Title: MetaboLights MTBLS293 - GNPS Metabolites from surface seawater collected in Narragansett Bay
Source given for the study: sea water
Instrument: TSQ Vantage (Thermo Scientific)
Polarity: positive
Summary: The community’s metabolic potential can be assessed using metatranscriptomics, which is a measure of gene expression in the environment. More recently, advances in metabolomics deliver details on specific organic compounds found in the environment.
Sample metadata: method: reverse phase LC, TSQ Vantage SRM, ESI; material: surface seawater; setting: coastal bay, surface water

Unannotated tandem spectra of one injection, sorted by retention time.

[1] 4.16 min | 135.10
1. 59.01:7
2. 62.89:20
3. 72.99:22
4. 86.95:7
5. 88.84:22
6. 90.95:3
7. 93.12:14
8. 98.75:4
9. 101.17:5
10. 103.17:3
11. 106.88:81
12. 114.27:12
13. 115.06:8
14. 117.00:100
15. 118.03:10
16. 123.36:6
17. 135.07:3

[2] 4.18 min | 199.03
1. 66.84:9
2. 68.85:31
3. 70.98:6
4. 71.85:12
5. 79.00:13
6. 80.87:37
7. 82.02:6
8. 82.94:70
9. 84.05:7
10. 84.92:8
11. 86.07:11
12. 92.97:25
13. 94.95:36
14. 95.95:8
15. 96.92:63
16. 98.09:8
17. 99.92:18
18. 107.07:36
19. 109.02:10
20. 111.01:27
21. 112.02:6
22. 114.00:16
23. 120.97:28
24. 125.02:17
25. 128.03:21
26. 134.98:11
27. 138.15:5
28. 139.04:9
29. 152.96:5
30. 156.16:9
31. 157.91:87
32. 163.15:17
33. 180.08:15
34. 181.00:38
35. 189.81:7
36. 199.16:100

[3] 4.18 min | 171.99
1. 71.97:13
2. 88.89:99
3. 90.01:16
4. 116.02:8
5. 125.85:100
6. 130.02:4
7. 130.97:3
8. 143.92:2
9. 153.94:11
10. 155.06:10
11. 172.20:15

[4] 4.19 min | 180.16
1. 60.13:6
2. 72.11:4
3. 76.56:11
4. 88.00:27
5. 88.95:3
6. 93.08:6
7. 94.78:3
8. 96.04:10
9. 97.20:5
10. 97.92:3
11. 105.08:14
12. 118.79:8
13. 119.96:4
14. 123.95:25
15. 133.87:10
16. 134.93:9
17. 136.03:25
18. 137.07:12
19. 138.04:21
20. 139.04:31
21. 141.92:15
22. 151.21:8
23. 151.99:27
24. 153.16:15
25. 159.43:64
26. 162.14:100
27. 163.00:64
28. 165.11:8
29. 166.20:6
30. 168.32:37
31. 180.21:94

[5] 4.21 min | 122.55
1. 66.96:2
2. 78.82:5
3. 80.89:11
4. 82.13:4
5. 88.00:42
6. 88.95:5
7. 90.04:17
8. 94.14:11
9. 95.02:12
10. 101.66:100
11. 103.91:25
12. 105.02:4
13. 122.83:20

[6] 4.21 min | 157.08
1. 75.08:4
2. 83.05:2
3. 93.23:3
4. 95.00:5
5. 96.93:9
6. 99.00:3
7. 111.00:11
8. 111.97:3
9. 112.88:18
10. 114.07:14
11. 115.87:57
12. 120.95:3
13. 124.99:3
14. 127.09:5
15. 128.97:6
16. 136.11:10
17. 136.78:4
18. 138.97:100
19. 140.10:15
20. 145.47:2
21. 147.26:2
22. 148.00:4
23. 157.01:44

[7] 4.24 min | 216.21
1. 74.86:4
2. 95.94:5
3. 99.97:9
4. 102.08:9
5. 112.13:3
6. 116.15:14
7. 126.28:4
8. 139.04:3
9. 142.11:3
10. 142.96:3
11. 146.88:3
12. 148.13:5
13. 153.11:6
14. 155.20:3
15. 155.95:4
16. 165.86:5
17. 167.75:11
18. 169.98:74
19. 171.18:63
20. 172.21:13
21. 174.97:100
22. 181.26:12
23. 186.29:5
24. 189.04:13
25. 194.08:5
26. 198.18:37
27. 199.07:79
28. 201.25:12
29. 207.21:6
30. 216.09:26

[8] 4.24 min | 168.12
1. 103.97:3
2. 111.07:9
3. 112.03:20
4. 122.98:2
5. 124.14:2
6. 125.90:33
7. 126.85:40
8. 140.15:8
9. 141.05:7
10. 149.90:79
11. 150.99:100
12. 152.92:2
13. 158.82:4
14. 167.91:8

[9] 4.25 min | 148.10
1. 59.94:11
2. 84.85:16
3. 86.00:17
4. 90.09:13
5. 102.09:16
6. 103.24:29
7. 104.95:42
8. 105.71:3
9. 107.03:5
10. 107.99:9
11. 111.99:10
12. 114.90:9
13. 115.95:7
14. 120.96:9
15. 127.41:30
16. 130.01:100
17. 130.91:95
18. 136.45:14
19. 148.00:25

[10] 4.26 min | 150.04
1. 87.94:5
2. 105.87:9
3. 129.40:100
4. 131.92:28
5. 132.98:24
6. 138.29:26
7. 149.87:8

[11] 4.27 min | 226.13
1. 100.08:4
2. 137.91:6
3. 144.01:6
4. 179.80:3
5. 184.83:41
6. 190.07:4
7. 191.08:3
8. 205.41:3
9. 208.07:18
10. 209.04:100
11. 226.15:29

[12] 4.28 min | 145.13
1. 58.93:3
2. 72.99:23
3. 84.98:24
4. 88.03:2
5. 96.88:3
6. 98.96:18
7. 99.93:54
8. 100.97:8
9. 102.02:4
10. 103.00:11
11. 103.98:22
12. 108.77:3
13. 115.01:3
14. 117.18:10
15. 118.04:9
16. 122.07:3
17. 124.26:9
18. 126.97:100
19. 127.99:16
20. 132.96:5
21. 145.14:4

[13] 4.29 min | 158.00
1. 101.99:8
2. 106.84:26
3. 114.07:2
4. 116.91:100
5. 137.43:3
6. 139.90:6
7. 158.03:33

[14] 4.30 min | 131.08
1. 57.91:3
2. 73.98:8
3. 84.89:100
4. 85.97:7
5. 87.00:19
6. 88.09:6
7. 89.18:2
8. 89.93:78
9. 100.97:16
10. 101.98:2
11. 103.04:2
12. 107.84:2
13. 109.85:14
14. 110.46:16
15. 112.99:71
16. 113.92:79
17. 118.66:3
18. 119.35:11
19. 122.08:3
20. 131.13:31

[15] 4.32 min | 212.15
1. 77.83:3
2. 82.01:4
3. 93.84:22
4. 119.09:5
5. 125.20:6
6. 130.17:3
7. 135.07:5
8. 140.05:2
9. 149.96:14
10. 152.81:4
11. 156.33:3
12. 166.18:3
13. 167.13:11
14. 168.04:6
15. 169.59:6
16. 170.10:8
17. 170.87:97
18. 173.26:12
19. 174.06:6
20. 176.10:9
21. 177.16:9
22. 182.55:9
23. 183.16:5
24. 194.09:74
25. 195.10:100
26. 196.08:9
27. 212.08:75

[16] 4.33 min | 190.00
1. 56.79:3
2. 71.87:5
3. 84.84:3
4. 94.91:9
5. 105.28:2
6. 111.11:3
7. 116.10:7
8. 120.00:15
9. 126.95:3
10. 130.10:18
11. 133.95:12
12. 140.00:5
13. 143.98:26
14. 145.00:6
15. 147.12:3
16. 148.12:3
17. 148.92:100
18. 154.08:13
19. 157.91:4
20. 159.95:14
21. 161.17:11
22. 161.91:7
23. 166.93:5
24. 169.11:21
25. 171.10:21
26. 171.95:43
27. 172.49:26
28. 173.03:54
29. 177.72:2
30. 190.21:14

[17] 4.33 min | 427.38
1. 128.95:29
2. 141.31:3
3. 149.31:4
4. 150.83:5
5. 166.85:4
6. 213.08:4
7. 268.83:100
8. 269.34:36
9. 286.97:46
10. 301.39:3
11. 314.26:4
12. 315.29:7
13. 345.60:3
14. 372.89:4
15. 373.94:2
16. 381.99:4
17. 385.48:7
18. 391.08:4
19. 409.08:3
20. 417.71:10

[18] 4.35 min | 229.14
1. 101.11:3
2. 110.90:2
3. 115.97:14
4. 128.89:18
5. 139.12:2
6. 147.00:37
7. 151.01:5
8. 160.72:2
9. 169.62:4
10. 173.02:2
11. 183.17:3
12. 187.89:12
13. 192.98:11
14. 201.25:3
15. 211.00:100
16. 212.26:3
17. 229.11:8

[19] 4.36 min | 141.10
1. 71.07:4
2. 72.88:3
3. 82.90:13
4. 84.80:5
5. 95.04:20
6. 96.03:5
7. 97.00:12
8. 97.99:51
9. 98.83:9
10. 100.02:16
11. 108.95:7
12. 112.07:7
13. 112.97:38
14. 113.83:5
15. 122.97:100
16. 123.89:21
17. 129.16:8
18. 131.95:7
19. 138.37:2
20. 141.14:18

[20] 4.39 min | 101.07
1. 58.91:27
2. 59.89:100
3. 72.91:6
4. 73.95:9
5. 82.98:48
6. 84.03:15

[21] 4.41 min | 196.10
1. 80.99:5
2. 83.98:10
3. 88.88:9
4. 90.03:15
5. 90.93:4
6. 94.98:15
7. 95.93:3
8. 106.90:4
9. 111.10:11
10. 112.36:3
11. 119.10:5
12. 121.09:9
13. 133.14:13
14. 134.06:22
15. 135.02:4
16. 136.98:4
17. 138.07:16
18. 139.06:4
19. 146.97:5
20. 149.06:8
21. 149.97:20
22. 151.02:5
23. 153.17:13
24. 153.90:13
25. 154.85:100
26. 156.10:7
27. 160.94:98
28. 167.96:12
29. 169.11:4
30. 174.89:10
31. 175.56:4
32. 176.71:5
33. 178.00:59
34. 179.12:38
35. 187.15:10
36. 196.19:48

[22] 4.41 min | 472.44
1. 231.03:12
2. 276.25:3
3. 399.83:22
4. 425.63:7
5. 427.11:100
6. 430.99:24
7. 436.87:9
8. 439.92:4
9. 454.66:28
10. 464.11:58

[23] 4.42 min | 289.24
1. 109.05:8
2. 139.17:2
3. 145.04:31
4. 171.33:3
5. 172.87:24
6. 173.78:5
7. 175.04:4
8. 177.05:5
9. 200.75:18
10. 204.17:4
11. 213.39:11
12. 217.18:42
13. 229.25:12
14. 233.22:22
15. 239.08:19
16. 242.81:69
17. 247.76:100
18. 252.89:6
19. 261.16:49
20. 265.56:21
21. 270.89:94
22. 272.16:15
23. 280.45:34
24. 289.08:3

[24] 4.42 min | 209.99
1. 72.07:8
2. 80.97:3
3. 82.99:6
4. 83.99:5
5. 86.93:10
6. 103.09:8
7. 109.19:3
8. 110.15:8
9. 111.04:6
10. 127.07:4
11. 136.20:4
12. 137.97:3
13. 150.38:13
14. 151.33:6
15. 151.94:16
16. 154.19:22
17. 162.86:2
18. 164.26:8
19. 164.99:8
20. 166.04:3
21. 167.76:13
22. 168.89:100
23. 170.32:5
24. 173.79:49
25. 182.12:4
26. 183.01:19
27. 186.95:4
28. 189.05:3
29. 190.29:2
30. 191.39:32
31. 192.01:46
32. 193.15:42
33. 193.91:23
34. 194.91:7
35. 210.17:56

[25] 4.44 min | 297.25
1. 90.20:3
2. 97.11:6
3. 98.25:2
4. 103.21:4
5. 147.91:6
6. 161.11:3
7. 169.09:8
8. 170.89:4
9. 176.12:6
10. 177.26:8
11. 181.31:14
12. 198.22:76
13. 198.80:3
14. 200.86:5
15. 216.78:5
16. 219.00:6
17. 230.83:12
18. 235.30:5
19. 250.75:13
20. 251.28:7
21. 253.97:3
22. 255.88:36
23. 256.87:7
24. 260.04:6
25. 261.17:78
26. 267.18:33
27. 269.98:16
28. 273.86:6
29. 279.18:100
30. 281.28:3

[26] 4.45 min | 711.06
1. 441.92:9
2. 442.83:76
3. 445.77:100
4. 620.79:55
5. 621.30:84
6. 649.41:51

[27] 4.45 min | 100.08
1. 58.89:85
2. 70.90:18
3. 72.11:22
4. 78.48:5
5. 82.05:24
6. 82.88:93
7. 83.94:13
8. 99.96:100

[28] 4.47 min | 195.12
1. 88.87:43
2. 106.97:7
3. 133.01:40
4. 135.00:4
5. 136.13:3
6. 138.03:8
7. 149.10:3
8. 151.11:8
9. 152.91:4
10. 153.86:100
11. 163.00:5
12. 167.20:2
13. 174.19:3
14. 177.02:31
15. 195.05:8

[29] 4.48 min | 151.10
1. 89.01:100
2. 107.12:11
3. 109.04:3
4. 109.90:61
5. 122.99:6
6. 123.98:2
7. 127.99:3
8. 129.40:9
9. 130.19:87
10. 132.97:94
11. 134.03:5
12. 138.70:37
13. 150.92:6

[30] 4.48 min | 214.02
1. 80.85:9
2. 84.23:4
3. 88.08:8
4. 101.98:5
5. 104.93:5
6. 121.14:2
7. 122.17:3
8. 124.92:4
9. 131.03:3
10. 141.06:9
11. 154.29:3
12. 156.26:3
13. 158.02:72
14. 163.08:5
15. 164.32:7
16. 167.90:21
17. 169.25:4
18. 170.19:10
19. 170.95:4
20. 171.96:5
21. 172.82:100
22. 177.08:9
23. 177.71:7
24. 182.21:3
25. 186.12:3
26. 187.14:2
27. 189.28:3
28. 195.43:12
29. 196.16:26
30. 197.01:28
31. 214.15:24
